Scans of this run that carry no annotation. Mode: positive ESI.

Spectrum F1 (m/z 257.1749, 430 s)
m/z          Relative
=========================
79.0545      22
81.0701      5
93.0699      4
95.0856      15
97.0649      23
99.0805      19
105.0700     6
109.1013     8
113.0598     17
119.0856     12
123.0805     8
125.0598     11
127.1118     11
133.1012     6
137.0962     12
155.1068     18
161.1326     8
175.1483     20
193.1588     100
221.1539     64
239.1643     25

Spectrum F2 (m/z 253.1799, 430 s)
m/z          Relative
=========================
81.0701      6
85.1014      9
93.0700      7
95.0857      9
99.0805      11
101.0598     13
105.0700     10
109.0649     7
109.1013     10
113.0962     11
119.0857     14
123.0805     10
125.0599     10
129.0548     12
133.1013     8
137.0962     7
147.0805     7
151.0755     10
161.1326     6
175.1483     8
177.1276     19
179.1432     37
193.0862     8
193.1226     7
193.1588     26
203.1434     8
221.1539     100
253.1786     25

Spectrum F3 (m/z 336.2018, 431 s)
m/z          Relative
=========================
101.0598     41
111.0441     9
115.0755     100
129.0547     8
187.0967     7
259.1541     6
301.1648     22

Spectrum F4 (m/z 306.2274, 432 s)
m/z          Relative
=========================
79.0545      6
81.0701      7
85.1014      8
93.0699      5
95.0857      11
97.0649      6
99.0806      10
109.1015     6
111.0441     5
113.0963     9
119.0857     7
123.0806     6
125.0600     6
129.0547     15
137.0600     9
137.0964     6
143.0890     5
155.1069     11
161.1327     8
175.1484     10
177.1276     5
179.1433     7
193.1589     55
203.1439     5
221.1540     100
239.1646     63
253.1799     15
257.1755     7

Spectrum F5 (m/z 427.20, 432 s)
m/z          Relative
=========================
81.0701      6
83.0492      7
93.0701      6
95.0494      6
95.0857      6
99.0441      5
107.0855     7
109.0651     8
111.0443     6
119.0858     8
121.0652     6
123.0806     8
133.1016     6
145.1018     7
157.1020     6
159.1172     6
161.0966     6
163.0753     7
165.0918     7
173.0970     6
187.0971     6
227.0896     6
241.1040     17
281.1372     6
378.1624     6
392.1791     11
410.1911     6
427.1949     100

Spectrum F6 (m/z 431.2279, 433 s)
m/z          Relative
=========================
83.0493      22
85.0285      6
95.0856      7
101.0598     31
111.0441     100
123.0805     5
129.0547     46
141.0910     5
147.0653     10
169.0861     34
187.0966     89
227.1280     33
245.1384     34
373.1861     21
431.2280     23

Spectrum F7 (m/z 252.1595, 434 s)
m/z          Relative
=========================
149.0599     100
179.0705     26
220.1336     97
252.1560     24

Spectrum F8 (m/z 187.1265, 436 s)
m/z          Relative
=========================
83.0858      21
88.0217      100
142.0687     5
187.1266     51

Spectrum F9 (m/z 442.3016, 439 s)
m/z          Relative
=========================
81.0703      29
89.0598      100
99.0442      92
133.0862     61
143.1067     34
155.1066     40
177.1125     29
199.1119     30
269.1550     31
301.1439     33
305.1384     29
315.1590     36
329.1382     46
329.1691     49
347.1490     59
347.1862     32
357.1699     42
361.1648     37
365.1588     32
375.1399     59
375.1849     47
389.1964     46
393.1487     68
393.1928     46
407.1612     57
407.2076     49
425.1756     36
442.3071     36

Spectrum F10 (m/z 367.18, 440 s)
m/z          Relative
=========================
81.0701      64
93.0700      63
109.0649     71
119.0855     92
121.1013     68
123.0806     67
133.1014     74
135.0804     61
145.1013     88
157.1009     65
159.1171     61
161.0960     63
171.1167     66
173.0965     69
177.0912     63
187.1118     71
201.1281     67
205.0861     62
211.1125     61
215.1068     83
229.1226     84
243.1382     87
271.1340     75
289.1433     100
303.1592     70
317.1380     73
335.1495     64
349.1645     94

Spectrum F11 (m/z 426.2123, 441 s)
m/z          Relative
=========================
83.0493      4
101.0598     23
108.0444     6
111.0442     31
129.0547     38
136.0394     11
147.0653     40
154.0500     47
166.0502     4
183.1018     4
201.1120     15
208.0971     100
331.1535     4
377.1590     5
391.1740     7
409.1857     5

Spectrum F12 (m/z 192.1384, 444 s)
m/z          Relative
=========================
100.0757     16
119.0492     73
192.1383     100

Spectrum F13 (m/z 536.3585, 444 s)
m/z          Relative
=========================
81.0700      3
88.0758      4
91.0543      2
93.0700      5
99.0441      2
107.0857     2
109.0649     3
110.0965     54
119.0861     2
135.0807     2
430.3319     6
448.3430     14
500.3382     5
518.3475     15
536.3586     100

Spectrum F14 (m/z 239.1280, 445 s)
m/z          Relative
=========================
83.0858      7
105.0336     100
107.0856     5
109.1014     5
111.0806     5
119.0857     6
123.0805     6
133.1013     5
137.0599     5
137.0962     8
139.0755     5
147.0805     5
161.0963     7
163.0756     91
165.0913     16
179.1068     12
197.1174     4
207.1019     5
239.1277     8

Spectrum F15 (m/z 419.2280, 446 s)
m/z          Relative
=========================
81.0700      40
83.0493      45
93.0699      37
95.0857      39
101.0599     40
105.0698     42
107.0857     65
109.0651     54
111.0443     70
119.0859     49
123.0806     34
129.0547     89
133.1013     37
135.0808     39
145.1016     35
147.0656     63
149.0962     37
157.1015     44
161.0959     41
183.1170     36
201.1123     100
267.1386     40
295.1687     35
323.1642     35
341.1753     39
383.1859     35
387.1447     44
401.1986     52

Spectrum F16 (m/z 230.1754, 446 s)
m/z          Relative
=========================
81.0701      4
93.0700      6
97.0649      6
107.0857     7
135.1169     32
152.1436     16
153.1276     22
163.1120     7
170.1542     6
180.1384     5
198.1491     100

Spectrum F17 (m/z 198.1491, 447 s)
m/z          Relative
=========================
79.0543      10
81.0337      6
81.0700      20
83.0494      5
83.0856      5
93.0699      32
95.0857      23
97.0651      25
100.0758     13
107.0856     32
109.1015     11
111.0804     11
111.1169     12
114.0913     6
120.0894     4
121.1013     13
124.0758     5
135.1170     78
138.0997     14
139.1113     4
152.1435     81
153.1279     33
163.1121     7
166.1228     6
170.1542     15
180.1119     10
180.1384     15
198.1493     100

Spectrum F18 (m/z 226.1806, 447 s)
m/z          Relative
=========================
83.0858      2
95.0855      2
110.0965     4
138.0914     4
150.0633     2
162.0074     2
180.1749     14
198.1853     2
208.1698     48
226.1804     100

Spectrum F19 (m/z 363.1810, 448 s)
m/z          Relative
=========================
107.0856     35
119.0858     24
135.0804     26
145.1013     25
157.1013     32
159.1173     32
161.0963     24
171.1167     32
173.0961     22
183.1168     27
187.1122     22
197.1331     26
199.1121     27
215.1065     24
225.1279     28
229.1224     25
239.1435     34
243.1385     32
257.1536     39
271.1687     29
285.1485     43
299.1642     40
303.1591     34
317.1746     35
327.1601     25
331.1540     29
345.1702     64
363.1797     100

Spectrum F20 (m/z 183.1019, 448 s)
m/z          Relative
=========================
79.0544      4
81.0701      13
90.9477      4
91.0544      12
93.0701      12
95.0492      5
95.0856      17
105.0702     9
107.0856     23
109.0650     14
109.1013     12
113.9639     16
119.0857     29
121.1012     5
123.0443     4
123.0806     25
123.1170     12
125.0962     29
131.9742     10
133.1010     4
137.0960     8
141.9593     4
151.0759     6
151.1120     22
155.0854     4
159.9690     5
165.0914     6
183.1019     100

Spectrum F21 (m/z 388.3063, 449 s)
m/z          Relative
=========================
85.0286      11
99.0441      100
388.3065     41

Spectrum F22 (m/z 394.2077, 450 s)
m/z          Relative
=========================
87.0442      82
101.0598     53
105.0547     5
119.0704     53
155.0704     100
173.0810     44
187.0966     15
191.0915     10
205.1073     41
241.1071     6
259.1176     20
291.1437     15

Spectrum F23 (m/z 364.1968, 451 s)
m/z          Relative
=========================
101.0598     9
111.0442     30
115.0754     5
129.0547     13
143.0704     7
161.0812     4
187.0967     100
201.1123     58

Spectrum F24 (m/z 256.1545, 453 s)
m/z          Relative
=========================
105.0336     43
117.0911     10
163.0755     100
239.1279     4

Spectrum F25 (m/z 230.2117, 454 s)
m/z          Relative
=========================
81.0701      22
83.0857      18
93.0700      13
95.0856      30
97.0651      14
97.1014      27
107.0857     17
109.1012     15
111.0808     9
111.1171     9
114.0916     6
118.0862     6
121.1013     100
125.0965     9
130.1231     12
135.1169     30
137.1326     40
139.1121     12
153.1279     11
170.1187     7
174.1131     11
177.1639     49
181.1225     30
195.1747     27
198.1490     34
212.2012     12
230.2118     8

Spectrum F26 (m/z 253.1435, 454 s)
m/z          Relative
=========================
81.0701      6
95.0856      8
109.0649     5
125.0598     12
137.0598     100
147.1169     5
175.1119     19
179.0705     5
193.1225     7
203.1068     15
221.1175     30
239.1279     10
253.1436     4

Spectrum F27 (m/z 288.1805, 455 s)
m/z          Relative
=========================
83.0494      8
90.0550      4
95.0857      11
97.0647      4
125.0598     12
137.0598     100
161.0965     4
175.1120     23
183.0655     10
193.1226     10
203.1068     20
221.1176     66
239.1279     66
253.1435     34
270.2220     6

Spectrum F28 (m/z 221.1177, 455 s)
m/z          Relative
=========================
81.0701      16
83.0494      12
91.0544      13
93.0700      14
105.0700     32
107.0857     16
119.0856     30
121.1013     23
123.0805     18
133.0649     16
133.1013     32
135.0806     13
137.0598     53
143.0855     14
145.1013     60
147.0806     25
147.1168     21
161.0596     17
161.0963     100
161.1326     23
163.1120     97
175.1117     27
175.1477     13
179.1066     21
189.0912     21
203.1069     21
203.1434     21
221.1169     60

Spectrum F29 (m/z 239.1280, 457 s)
m/z          Relative
=========================
105.0336     100
117.0547     18
119.0856     4
149.0599     40
163.0755     51
179.1070     5
221.1539     5
239.1267     5

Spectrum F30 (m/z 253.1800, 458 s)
m/z          Relative
=========================
95.0856      29
99.0805      28
105.0700     36
107.0857     30
109.1013     21
119.0857     57
121.1013     24
123.0806     25
133.1013     49
137.0596     23
143.0857     23
147.1171     35
157.1014     32
159.1171     75
161.0963     38
161.1326     21
173.1327     61
175.1119     28
177.1275     74
193.1226     20
193.1589     45
199.1484     35
217.1591     43
221.1198     26
221.1539     100
235.1327     24
235.1694     30
253.1787     77

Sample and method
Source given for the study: environmental samples
MS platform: Q Exactive
Preparation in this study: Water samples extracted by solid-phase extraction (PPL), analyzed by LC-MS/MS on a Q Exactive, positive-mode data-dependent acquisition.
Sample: setting: coral reef, Moorea; extract: solid-phase extraction (PPL); material: reef seawater dissolved organic matter (PPL extract)
Data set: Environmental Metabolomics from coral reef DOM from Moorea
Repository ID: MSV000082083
